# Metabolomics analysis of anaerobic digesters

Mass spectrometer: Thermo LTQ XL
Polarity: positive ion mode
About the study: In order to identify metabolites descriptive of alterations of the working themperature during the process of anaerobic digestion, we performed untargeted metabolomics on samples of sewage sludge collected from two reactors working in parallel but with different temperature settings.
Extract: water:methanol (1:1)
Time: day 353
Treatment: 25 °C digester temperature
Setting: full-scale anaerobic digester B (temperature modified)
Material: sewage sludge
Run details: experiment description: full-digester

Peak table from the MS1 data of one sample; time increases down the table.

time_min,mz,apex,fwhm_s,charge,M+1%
0.06,60.044,4.2e5,20,-,-
0.11,59.060,4.0e5,5,-,-
0.11,286.107,1.4e4,17,-,-
0.12,96.922,1.2e4,8,-,-
0.14,64.015,4.4e5,11,-,-
0.14,83.060,2.1e4,18,-,-
0.19,59.060,3.7e5,5,-,-
0.19,164.110,2.1e5,11,-,-
0.22,286.108,1.4e4,7,-,-
0.25,64.015,4.0e5,7,-,-
0.26,59.060,4.2e5,9,-,-
0.28,325.073,1.4e4,7,-,-
0.30,288.117,1.3e4,7,-,-
0.31,88.075,2.9e5,7,-,-
0.31,112.895,1.2e4,7,-,-
0.34,152.959,2.1e4,6,-,-
0.37,364.342,1.2e4,5,-,-
0.37,292.284,8.4e3,6,-,-
0.39,64.015,3.4e5,8,-,-
0.39,260.933,5.7e4,17,-,-
0.39,336.311,4.6e4,7,-,-
0.39,277.960,1.9e4,16,-,-
0.41,358.241,1.3e5,7,1,17
0.42,380.337,3.5e4,7,1,19
0.42,365.154,1.3e4,11,-,-
0.42,408.367,9.4e3,8,-,-
0.44,268.103,2.6e5,13,1,7
0.44,316.194,9.3e4,6,1,17
0.44,351.139,1.5e4,11,-,-
0.44,373.121,9.2e3,9,-,-
0.45,60.044,3.5e5,7,-,-
0.45,59.060,2.7e5,7,-,-
0.45,424.363,3.5e4,7,1,23
0.45,576.464,1.1e4,5,-,-
0.47,262.929,8.5e3,14,-,-
0.48,620.491,2.0e4,5,1,57
0.48,496.420,1.5e4,7,-,-
0.48,294.209,1.4e4,5,-,-
0.48,634.507,1.3e4,7,1,43
0.50,468.389,3.8e4,5,-,-
0.50,81.988,3.6e4,21,-,-
0.51,60.044,3.6e5,8,-,-
0.51,88.075,1.8e5,6,-,-
0.51,287.116,5.9e4,14,-,-
0.51,324.257,1.9e4,7,-,-
0.51,114.091,1.1e4,16,-,-
0.53,540.445,1.3e4,5,-,-
0.53,269.103,9.9e3,19,-,-
0.55,512.414,3.7e4,4,1,29
0.55,310.241,2.6e4,5,-,-
0.55,427.377,1.9e4,5,1,25
0.55,536.436,1.9e4,6,1,36
0.55,663.452,1.2e4,6,-,-
0.56,296.225,1.7e4,6,-,-
0.56,111.066,1.4e4,6,-,-
0.56,398.232,8.5e3,6,-,-
0.58,59.060,2.6e5,5,-,-
0.58,270.279,1.5e5,4,1,13
0.58,294.206,2.7e4,5,-,-
0.58,303.232,1.5e4,6,-,-
0.58,118.086,1.2e4,8,-,-
0.58,254.154,1.1e4,4,-,-
0.58,309.279,1.1e4,6,-,-
0.58,303.289,1.0e4,5,-,-
0.58,356.243,9.7e3,5,-,-
0.58,337.273,8.6e3,4,-,-
0.58,300.253,8.5e3,5,-,-
0.59,88.075,1.6e5,17,-,-
0.59,361.331,4.7e4,5,-,-
0.59,372.274,4.0e4,5,-,-
0.59,289.273,3.2e4,5,-,-
0.59,306.300,2.7e4,6,-,-
0.59,267.172,2.6e4,5,-,-
0.59,399.250,2.4e4,7,-,-
0.59,242.143,2.3e4,4,-,-
0.59,275.258,2.1e4,5,-,-
0.59,568.426,2.0e4,5,1,42
0.59,556.440,1.8e4,4,-,-
0.59,264.159,1.7e4,5,-,-
0.59,375.347,1.5e4,6,-,-
0.59,309.242,1.2e4,8,-,-
0.59,277.128,1.1e4,5,-,-
0.59,292.285,1.0e4,5,-,-
0.59,348.311,9.7e3,6,-,-
0.59,570.456,9.2e3,6,-,-
0.59,392.374,9.0e3,7,-,-
0.61,391.342,1.1e5,7,1,17
0.61,364.342,1.1e5,5,1,15
0.61,338.342,8.2e4,5,-,-
0.61,347.315,6.1e4,5,1,20
0.61,422.383,5.2e4,6,1,26
0.61,378.358,3.7e4,5,-,-
0.61,467.412,2.2e4,7,-,-
0.61,526.519,1.7e4,5,-,-
0.61,436.399,1.3e4,5,-,-
0.61,419.373,1.1e4,5,-,-
0.62,350.326,4.2e5,5,1,13
0.62,64.015,4.0e5,14,-,-
0.62,319.284,2.8e5,5,1,15
0.62,377.326,9.3e4,8,-,-
0.62,151.096,4.6e4,6,-,-
0.62,405.357,2.7e4,6,1,38
0.62,371.256,2.2e4,6,-,-
0.62,540.534,1.6e4,5,-,-
0.62,471.164,1.5e4,5,-,-
0.62,429.297,1.4e4,6,-,-
0.62,227.128,1.4e4,6,-,-
0.62,538.518,1.1e4,5,-,-
0.64,432.238,3.5e5,5,1,21
0.64,60.044,3.5e5,9,-,-
0.64,415.211,3.1e5,5,1,17
0.64,336.311,3.0e5,5,1,14
0.64,473.264,3.0e4,5,1,36
0.64,480.425,2.6e4,5,1,30
0.64,249.206,2.2e4,5,-,-
0.64,341.266,1.5e4,7,-,-
0.64,322.295,1.3e4,9,-,-
0.64,487.339,1.2e4,4,-,-
0.64,449.382,1.2e4,6,-,-
0.64,443.256,1.1e4,5,-,-
0.64,107.070,1.1e4,10,-,-
0.64,399.308,9.6e3,5,-,-
0.64,303.253,9.5e3,5,-,-
0.64,299.240,8.5e3,4,-,-
0.65,394.352,1.5e5,6,1,26
0.65,408.368,1.2e5,7,1,22
0.65,466.410,1.1e5,7,1,14
0.65,308.279,3.3e4,6,-,-
0.65,453.397,2.8e4,9,-,-
0.65,228.232,2.2e4,5,-,-
0.65,293.105,2.1e4,6,-,-
0.65,453.167,2.1e4,5,1,28
0.65,369.169,1.7e4,6,-,-
0.65,297.225,1.0e4,6,-,-
0.65,311.240,9.2e3,5,-,-
0.67,524.451,7.0e4,6,1,32
0.67,287.116,5.0e4,6,-,-
0.67,425.136,4.9e4,5,-,-
0.67,445.233,4.1e4,5,1,42
0.67,291.253,2.7e4,6,-,-
0.67,584.560,2.3e4,4,-,-
0.67,216.159,2.3e4,5,-,-
0.67,378.329,2.0e4,7,-,-
0.67,640.535,1.8e4,6,-,-
0.67,556.529,1.7e4,4,-,-
0.67,415.282,1.7e4,9,-,-
0.67,300.144,1.5e4,7,-,-
0.67,314.093,1.4e4,7,-,-
0.67,474.248,1.4e4,5,-,-
0.67,319.263,1.4e4,8,-,-
0.67,281.102,1.3e4,6,-,-
0.67,538.467,1.3e4,5,-,-
0.67,366.321,1.3e4,5,-,-
0.67,235.154,1.3e4,6,-,-
0.67,270.243,1.0e4,9,-,-
0.67,435.367,9.8e3,9,-,-
0.67,366.285,8.9e3,5,-,-
0.67,253.162,8.7e3,5,-,-
0.68,380.337,2.5e5,5,1,20
0.68,363.310,1.1e5,5,1,25
0.68,228.196,8.5e4,5,-,-
0.68,352.306,3.4e4,6,-,-
0.68,570.545,2.9e4,4,1,38
0.68,298.274,2.8e4,5,-,-
0.68,582.493,2.7e4,7,1,57
0.68,401.266,2.6e4,4,-,-
0.68,268.227,2.3e4,9,-,-
0.68,233.153,1.2e4,4,-,-
0.68,269.193,1.1e4,4,-,-
0.68,326.305,9.6e3,4,-,-
0.68,295.209,9.6e3,9,-,-
0.68,324.290,9.2e3,8,-,-
0.70,510.435,8.8e4,8,1,32
0.70,317.247,3.3e4,11,-,-
0.70,488.336,2.6e4,6,-,-
0.70,475.234,2.0e4,4,-,-
0.70,214.180,1.9e4,6,-,-
0.70,305.268,1.8e4,8,-,-
0.70,265.107,1.7e4,6,-,-
0.70,276.196,1.4e4,4,-,-
0.70,217.159,1.3e4,9,-,-
0.70,209.153,1.2e4,9,-,-
0.70,300.289,1.2e4,6,-,-
0.70,424.327,1.1e4,5,-,-
0.70,286.274,1.1e4,6,-,-
0.70,278.247,8.7e3,5,-,-
0.70,253.180,8.6e3,14,-,-
0.71,243.170,8.2e4,7,-,-
0.71,626.520,2.8e4,7,1,32
0.71,287.058,2.8e4,5,-,-
0.71,335.279,2.2e4,6,-,-
0.71,237.102,2.1e4,7,-,-
0.71,482.368,1.5e4,6,-,-
0.71,221.174,1.4e4,4,-,-
0.71,684.562,1.3e4,6,-,-
0.71,279.217,1.1e4,6,-,-
0.73,452.394,1.1e5,9,-,-
0.73,207.159,1.0e5,5,-,-
0.73,244.227,6.0e4,7,-,-
0.73,568.477,5.8e4,6,1,39
